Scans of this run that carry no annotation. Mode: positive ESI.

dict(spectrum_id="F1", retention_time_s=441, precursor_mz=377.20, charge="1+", peakList=[(105.070,0.23),(107.085,0.29),(109.065,0.25),(119.085,0.23),(133.101,0.25),(135.080,0.28),(145.101,0.23),(161.096,0.22),(171.117,0.28),(173.096,0.29),(229.122,0.29),(257.154,0.24),(281.153,0.25),(299.126,0.26),(299.163,0.28),(313.179,0.32),(331.189,0.24),(341.174,0.28),(345.137,0.53),(359.147,0.31),(359.185,0.54),(377.195,1.00)])

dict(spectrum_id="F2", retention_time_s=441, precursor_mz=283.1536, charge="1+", peakList=[(107.085,0.42),(109.065,0.68),(135.080,0.45),(145.101,0.33),(149.096,0.51),(159.116,0.35),(163.075,0.49),(163.112,0.53),(177.091,0.50),(187.111,0.34),(191.070,0.59),(191.107,0.77),(205.122,1.00),(209.116,0.70),(219.137,0.36),(223.096,0.52),(223.131,0.74),(233.117,0.42),(251.090,0.34),(251.127,0.94),(265.143,0.79),(283.150,0.38)])

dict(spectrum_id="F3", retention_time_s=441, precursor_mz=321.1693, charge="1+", peakList=[(83.049,0.45),(107.085,0.44),(109.065,0.22),(119.085,0.24),(125.096,0.40),(133.101,0.21),(141.091,0.25),(159.117,0.27),(171.116,0.26),(173.096,0.23),(201.090,0.21),(201.127,0.24),(215.143,0.27),(229.122,0.23),(243.138,0.31),(257.153,0.36),(261.147,0.37),(275.163,0.38),(285.148,0.30),(303.158,0.67),(303.194,0.22),(321.169,1.00)])

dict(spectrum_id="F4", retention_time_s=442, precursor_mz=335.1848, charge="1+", peakList=[(81.070,0.35),(107.085,0.37),(109.065,0.35),(119.085,0.33),(145.101,0.38),(159.117,0.33),(171.116,0.41),(173.096,0.34),(187.111,0.36),(201.091,0.35),(215.107,0.35),(243.137,0.40),(257.153,0.39),(261.169,0.33),(271.169,0.49),(289.179,0.37),(299.163,0.43),(303.158,0.36),(317.137,0.38),(317.174,0.82),(317.233,0.62),(335.184,1.00)])

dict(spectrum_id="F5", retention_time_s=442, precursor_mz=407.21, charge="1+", peakList=[(95.085,0.51),(105.069,0.54),(107.086,0.57),(109.065,0.61),(109.101,0.56),(119.085,0.65),(121.065,0.57),(123.081,0.55),(143.085,0.50),(145.101,0.64),(157.101,0.60),(161.096,0.60),(171.116,0.50),(199.112,0.55),(241.122,0.53),(255.137,0.59),(269.117,0.50),(311.127,0.50),(329.142,0.56),(329.170,0.52),(371.185,0.61),(389.198,1.00)])

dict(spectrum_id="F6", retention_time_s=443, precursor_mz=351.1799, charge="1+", peakList=[(107.085,0.57),(109.065,0.52),(119.086,0.59),(133.101,0.46),(135.081,0.44),(145.101,0.49),(157.101,0.52),(161.096,0.45),(171.117,0.49),(173.096,0.44),(175.111,0.46),(203.107,0.47),(213.128,0.51),(245.153,0.53),(255.137,0.51),(273.148,0.50),(287.164,0.71),(305.174,0.59),(315.158,0.69),(319.121,0.45),(333.169,1.00),(351.178,0.92)])

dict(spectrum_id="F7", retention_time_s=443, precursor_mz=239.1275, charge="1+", peakList=[(83.086,0.27),(95.085,0.18),(105.070,0.18),(107.085,0.32),(109.101,0.39),(111.080,0.21),(119.085,0.29),(133.101,0.40),(137.096,0.25),(147.080,0.20),(151.112,0.35),(161.096,0.53),(165.091,0.30),(179.071,0.24),(179.106,1.00),(181.086,0.21),(189.091,0.18),(193.122,0.24),(197.117,0.21),(207.101,0.64),(221.116,0.33),(239.126,0.54)])

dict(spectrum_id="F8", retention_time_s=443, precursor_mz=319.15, peakList=[(105.070,0.17),(107.085,0.16),(109.065,0.17),(145.101,0.20),(157.101,0.28),(159.117,0.24),(171.117,0.27),(173.096,0.17),(185.132,0.22),(189.091,0.20),(199.111,0.16),(213.127,0.25),(227.143,0.19),(241.122,0.20),(241.159,0.16),(255.138,0.22),(259.132,0.25),(259.168,0.16),(273.148,0.30),(301.143,0.32),(301.179,0.33),(319.153,1.00)])

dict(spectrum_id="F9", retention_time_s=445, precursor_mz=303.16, peakList=[(93.070,0.15),(97.065,0.19),(105.070,0.17),(109.065,0.17),(119.085,0.16),(133.101,0.16),(151.075,0.20),(157.101,0.22),(161.095,0.17),(169.101,0.15),(171.116,0.18),(173.096,0.22),(183.116,0.17),(187.111,0.16),(197.132,0.28),(201.127,0.15),(219.101,0.20),(225.127,0.22),(243.137,0.39),(257.153,0.33),(285.148,0.45),(303.158,1.00)])

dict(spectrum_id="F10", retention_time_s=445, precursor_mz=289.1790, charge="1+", peakList=[(83.049,0.11),(85.065,0.07),(107.085,0.07),(109.065,0.08),(119.085,0.07),(135.080,0.18),(145.101,0.09),(149.096,1.00),(173.096,0.10),(177.091,0.09),(183.116,0.09),(185.132,0.08),(187.111,0.10),(201.127,0.08),(213.127,0.13),(229.122,0.08),(229.158,0.15),(231.138,0.20),(243.138,0.11),(271.133,0.10),(271.169,0.22),(289.179,0.41)])

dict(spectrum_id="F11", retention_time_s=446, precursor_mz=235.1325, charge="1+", peakList=[(83.049,0.12),(105.070,0.14),(119.085,0.20),(133.065,0.12),(133.101,0.21),(147.081,0.17),(147.117,0.23),(149.096,0.15),(151.075,0.19),(157.101,0.14),(161.096,0.18),(171.117,0.14),(175.075,0.43),(175.111,0.41),(177.091,0.12),(179.070,1.00),(189.127,0.34),(193.122,0.17),(203.070,0.13),(203.106,0.14),(217.122,0.48),(235.132,0.80)])

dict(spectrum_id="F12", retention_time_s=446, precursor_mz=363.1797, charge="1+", peakList=[(93.070,0.24),(109.065,0.21),(119.085,0.27),(145.101,0.28),(157.101,0.26),(159.116,0.22),(171.117,0.24),(183.116,0.21),(211.148,0.22),(225.128,0.24),(239.143,0.22),(257.153,0.29),(271.133,0.22),(271.168,0.25),(281.153,0.24),(285.148,0.40),(299.163,0.47),(317.174,0.31),(327.158,0.37),(331.154,0.22),(345.169,0.59),(363.179,1.00)])

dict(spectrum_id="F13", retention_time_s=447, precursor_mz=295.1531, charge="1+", peakList=[(107.085,0.43),(111.044,0.50),(119.085,0.40),(149.096,0.35),(155.106,0.40),(157.101,0.43),(161.096,0.44),(175.112,0.54),(189.127,0.38),(193.086,0.51),(203.106,0.48),(214.159,0.67),(217.122,0.81),(229.182,0.46),(231.138,0.41),(235.132,0.68),(245.116,0.35),(249.148,0.42),(251.115,0.37),(263.126,0.42),(277.143,0.58),(295.152,1.00)])

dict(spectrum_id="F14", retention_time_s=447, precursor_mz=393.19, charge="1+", peakList=[(81.070,0.27),(93.070,0.37),(95.086,0.39),(105.070,0.30),(109.065,0.33),(119.085,0.29),(121.101,0.28),(133.101,0.30),(145.101,0.32),(149.096,0.31),(159.117,0.29),(173.096,0.34),(173.133,0.29),(187.112,0.27),(255.138,0.29),(269.153,0.36),(297.147,0.26),(315.159,0.37),(343.154,0.28),(357.167,0.32),(375.180,0.57),(393.189,1.00)])

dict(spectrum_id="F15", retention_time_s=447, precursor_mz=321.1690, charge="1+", peakList=[(131.085,0.18),(145.101,0.21),(157.101,0.18),(159.117,0.21),(161.096,0.20),(171.117,0.18),(173.096,0.23),(175.112,0.18),(191.106,0.19),(201.091,0.20),(201.127,0.24),(215.106,0.18),(215.143,0.23),(229.121,0.18),(243.138,0.30),(257.154,0.32),(261.148,0.31),(275.164,0.36),(285.148,0.27),(303.158,0.63),(303.195,0.20),(321.169,1.00)])

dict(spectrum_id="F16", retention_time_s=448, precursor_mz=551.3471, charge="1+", peakList=[(79.054,0.02),(91.054,0.02),(93.070,0.04),(95.086,0.04),(105.070,0.03),(107.086,0.03),(109.065,0.03),(119.086,0.04),(121.101,0.03),(123.081,0.04),(131.086,0.03),(133.102,0.03),(135.081,0.04),(152.107,0.07),(285.194,0.06),(303.206,0.30),(447.346,0.02),(453.277,0.05),(471.285,0.26),(507.357,0.04),(533.340,0.04),(551.349,1.00)])

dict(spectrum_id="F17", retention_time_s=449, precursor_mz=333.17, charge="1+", peakList=[(93.070,0.19),(105.070,0.20),(107.085,0.24),(109.065,0.22),(119.085,0.22),(135.080,0.19),(145.101,0.26),(157.101,0.26),(171.117,0.22),(173.096,0.18),(185.133,0.20),(199.111,0.18),(213.128,0.22),(227.143,0.18),(255.138,0.21),(269.153,0.33),(273.148,0.21),(287.164,0.32),(297.148,0.21),(315.159,0.44),(315.195,0.25),(333.168,1.00)])

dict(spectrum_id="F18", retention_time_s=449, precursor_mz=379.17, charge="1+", peakList=[(105.070,0.29),(107.085,0.36),(119.085,0.30),(121.101,0.32),(145.101,0.31),(147.080,0.29),(157.101,0.30),(171.117,0.33),(227.108,0.32),(241.122,0.36),(255.137,0.38),(259.133,0.29),(283.133,0.33),(301.143,0.42),(315.159,0.35),(319.154,0.41),(333.169,0.29),(343.189,0.32),(347.147,0.36),(361.163,0.49),(361.196,0.35),(379.173,1.00)])

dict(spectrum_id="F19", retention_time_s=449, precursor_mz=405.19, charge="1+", peakList=[(81.070,0.15),(93.070,0.16),(95.049,0.20),(95.085,0.18),(107.085,0.16),(109.065,0.19),(109.101,0.15),(119.086,0.17),(121.101,0.16),(133.101,0.21),(145.101,0.16),(161.096,0.17),(171.117,0.15),(183.118,0.15),(225.127,0.16),(281.153,0.14),(327.158,0.19),(341.174,0.25),(345.171,0.16),(359.185,0.21),(387.179,0.35),(405.189,1.00)])

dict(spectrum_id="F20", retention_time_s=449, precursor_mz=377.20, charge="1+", peakList=[(93.070,0.23),(105.070,0.23),(107.086,0.22),(109.065,0.30),(119.085,0.28),(121.065,0.22),(133.101,0.25),(145.101,0.26),(149.096,0.23),(157.101,0.24),(173.096,0.23),(187.111,0.24),(271.133,0.22),(281.153,0.27),(299.127,0.24),(299.164,0.27),(313.179,0.34),(331.153,0.21),(331.191,0.23),(341.174,0.34),(359.185,0.55),(377.195,1.00)])

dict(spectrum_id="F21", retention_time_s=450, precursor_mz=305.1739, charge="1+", peakList=[(107.085,0.15),(109.065,0.14),(119.085,0.14),(121.065,0.15),(151.075,0.15),(157.101,0.19),(159.117,0.17),(171.117,0.16),(181.086,0.19),(185.096,0.16),(185.132,0.15),(199.111,0.17),(199.148,0.15),(227.143,0.18),(241.159,0.16),(245.116,0.15),(245.153,0.25),(259.133,0.14),(259.169,0.35),(269.153,0.15),(287.164,0.49),(305.174,1.00)])

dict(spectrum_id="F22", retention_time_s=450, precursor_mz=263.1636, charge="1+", peakList=[(105.070,0.05),(107.085,0.05),(119.085,0.09),(133.101,0.08),(135.080,0.06),(143.085,0.06),(147.080,0.13),(157.101,0.06),(159.117,0.07),(161.096,0.13),(175.112,0.06),(185.096,0.05),(185.132,0.06),(189.090,0.09),(203.106,0.09),(203.143,0.12),(207.101,0.08),(217.122,0.05),(231.100,0.05),(245.116,0.07),(245.154,0.11),(263.164,1.00)])

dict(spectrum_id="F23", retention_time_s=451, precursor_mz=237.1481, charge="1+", peakList=[(93.070,0.09),(107.085,0.05),(113.060,0.08),(121.101,0.05),(123.080,0.35),(124.088,0.06),(125.096,0.18),(131.085,0.05),(133.101,0.05),(135.117,0.07),(145.101,0.10),(149.132,0.06),(159.117,0.09),(163.112,0.06),(177.091,0.08),(177.127,0.16),(187.111,0.05),(191.143,0.06),(193.122,0.06),(205.122,0.09),(219.138,0.13),(237.148,1.00)])

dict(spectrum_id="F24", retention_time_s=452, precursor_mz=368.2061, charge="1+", peakList=[(121.101,0.16),(159.117,0.16),(165.091,0.19),(245.153,0.24),(255.137,0.18),(259.169,0.30),(269.153,0.19),(273.148,0.29),(287.164,0.48),(291.123,0.17),(291.159,0.20),(301.143,0.20),(305.138,0.19),(305.174,0.48),(315.158,0.31),(319.154,0.41),(333.133,0.16),(333.169,0.99),(333.206,0.17),(351.143,0.18),(351.180,1.00),(368.208,0.24)])

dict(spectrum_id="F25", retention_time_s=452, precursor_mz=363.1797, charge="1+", peakList=[(81.070,0.19),(107.085,0.21),(119.086,0.27),(145.101,0.19),(157.101,0.20),(171.116,0.19),(173.096,0.19),(175.111,0.20),(225.128,0.20),(229.121,0.18),(239.143,0.19),(243.137,0.23),(257.153,0.24),(271.169,0.25),(285.148,0.32),(299.164,0.39),(303.158,0.21),(317.174,0.28),(327.158,0.32),(331.156,0.19),(345.169,0.56),(363.179,1.00)])

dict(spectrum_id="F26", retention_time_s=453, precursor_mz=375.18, peakList=[(81.070,0.14),(93.070,0.16),(105.070,0.15),(107.086,0.16),(109.101,0.13),(119.085,0.16),(131.085,0.12),(145.101,0.12),(157.101,0.17),(161.096,0.13),(171.116,0.13),(183.117,0.13),(255.139,0.13),(297.148,0.16),(311.163,0.13),(315.159,0.13),(329.174,0.12),(339.157,0.13),(357.166,0.28),(357.212,0.14),(357.260,0.13),(375.178,1.00)])

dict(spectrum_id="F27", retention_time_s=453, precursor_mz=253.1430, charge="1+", peakList=[(105.070,0.25),(107.085,0.43),(119.085,0.41),(121.101,1.00),(133.101,0.48),(137.059,0.27),(147.117,0.64),(151.075,0.28),(157.101,0.28),(161.096,0.38),(165.127,0.25),(175.111,0.86),(179.070,0.26),(179.106,0.35),(189.127,0.27),(193.086,0.28),(193.122,0.82),(203.106,0.28),(207.138,0.37),(221.117,0.49),(235.132,0.43),(253.142,0.75)])

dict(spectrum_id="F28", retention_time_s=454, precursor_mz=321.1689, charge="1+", peakList=[(107.085,0.19),(119.085,0.16),(121.101,0.17),(133.101,0.16),(145.101,0.16),(157.101,0.14),(159.117,0.16),(173.096,0.14),(179.106,0.17),(187.112,0.14),(201.091,0.15),(201.127,0.16),(215.143,0.16),(229.122,0.15),(243.138,0.23),(257.153,0.23),(261.148,0.26),(275.164,0.23),(285.148,0.21),(289.143,0.15),(303.159,0.47),(321.168,1.00)])

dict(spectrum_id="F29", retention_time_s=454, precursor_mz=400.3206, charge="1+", peakList=[(93.070,0.17),(95.049,0.22),(105.070,0.21),(107.085,0.24),(119.085,0.19),(245.116,0.23),(287.127,0.19),(291.122,0.20),(302.248,0.25),(305.137,0.33),(319.154,0.24),(323.147,0.20),(333.132,0.26),(333.170,0.23),(337.163,0.19),(347.185,0.24),(351.143,0.38),(365.157,0.29),(365.201,0.22),(382.313,0.19),(383.167,0.19),(400.322,1.00)])

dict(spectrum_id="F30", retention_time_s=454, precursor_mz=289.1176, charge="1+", peakList=[(109.065,0.03),(145.101,0.03),(151.075,0.03),(157.101,0.03),(171.116,0.03),(185.132,0.03),(186.055,0.03),(187.111,0.03),(188.094,0.04),(203.117,0.04),(213.127,0.07),(214.073,0.03),(229.097,0.03),(229.122,0.03),(229.158,0.03),(231.138,0.07),(243.113,0.19),(243.137,0.03),(261.124,0.08),(271.107,0.31),(271.168,0.08),(289.117,1.00)])
